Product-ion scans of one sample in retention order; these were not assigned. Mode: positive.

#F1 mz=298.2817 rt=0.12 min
{"m_z": [135.118, 177.159, 196.179, 248.237, 248.251, 256.961, 256.970, 256.995, 266.246, 266.255, 266.264, 298.281, 298.286],
 "abundance": [10, 10, 10, 15, 15, 35, 15, 5, 10, 15, 20, 100, 80]}

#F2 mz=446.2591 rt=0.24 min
{"m_z": [59.062, 59.067, 342.011, 401.942, 405.138, 429.223, 430.081, 446.259],
 "abundance": [35, 35, 35, 35, 35, 35, 35, 100]}

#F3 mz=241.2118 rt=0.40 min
{"m_z": [180.974, 180.978, 180.988, 181.020, 185.126, 199.099, 199.985, 200.023],
 "abundance": [100, 86, 42, 28, 28, 28, 28, 56]}

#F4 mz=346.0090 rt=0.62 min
{"m_z": [84.082, 258.026, 258.036, 302.006, 302.018, 302.028, 328.996, 329.009, 346.004, 346.012],
 "abundance": [4, 8, 13, 8, 17, 13, 13, 17, 42, 100]}

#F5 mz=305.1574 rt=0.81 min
{"m_z": [222.938, 222.961, 222.965, 288.242, 305.157, 305.162],
 "abundance": [9, 14, 27, 9, 100, 59]}

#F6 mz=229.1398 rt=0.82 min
{"m_z": [59.068, 84.087, 187.943, 229.137],
 "abundance": [8, 15, 23, 100]}

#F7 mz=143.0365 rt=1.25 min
{"m_z": [82.998, 83.006, 84.082, 101.007, 101.106, 101.109, 101.116, 101.950, 102.094, 143.037],
 "abundance": [51, 51, 67, 51, 100, 67, 33, 33, 51, 67]}

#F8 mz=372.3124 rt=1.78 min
{"m_z": [71.088, 286.948, 313.233, 355.103, 372.310],
 "abundance": [4, 7, 7, 12, 100]}

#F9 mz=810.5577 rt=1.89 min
{"m_z": [89.066, 105.108, 133.086, 301.130, 353.218, 423.330, 522.269, 548.155, 614.894, 644.794, 644.812, 666.322, 667.416, 673.966, 676.411, 677.003, 686.788, 687.454, 704.814, 704.923, 788.585, 789.093, 793.532, 810.546, 810.550, 810.554, 810.558, 810.562, 810.566],
 "abundance": [7, 7, 7, 7, 7, 7, 7, 7, 7, 7, 7, 7, 7, 7, 7, 7, 7, 7, 7, 7, 7, 7, 14, 99, 35, 100, 71, 63, 50]}

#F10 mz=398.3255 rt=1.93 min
{"m_z": [74.103, 84.080, 388.015, 398.324, 398.330],
 "abundance": [3, 3, 3, 100, 53]}

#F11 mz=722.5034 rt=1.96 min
{"m_z": [104.109, 217.123, 650.243, 650.369, 658.802, 659.974, 660.116, 660.297, 660.566, 660.940, 722.499, 722.514],
 "abundance": [5, 5, 5, 5, 5, 5, 5, 5, 5, 5, 100, 95]}

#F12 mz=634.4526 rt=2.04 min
{"m_z": [133.086, 528.875, 617.422, 634.445, 634.456],
 "abundance": [4, 4, 7, 100, 92]}

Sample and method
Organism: Homo sapiens
Preparation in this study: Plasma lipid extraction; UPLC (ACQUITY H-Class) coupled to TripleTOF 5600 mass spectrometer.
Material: plasma
Data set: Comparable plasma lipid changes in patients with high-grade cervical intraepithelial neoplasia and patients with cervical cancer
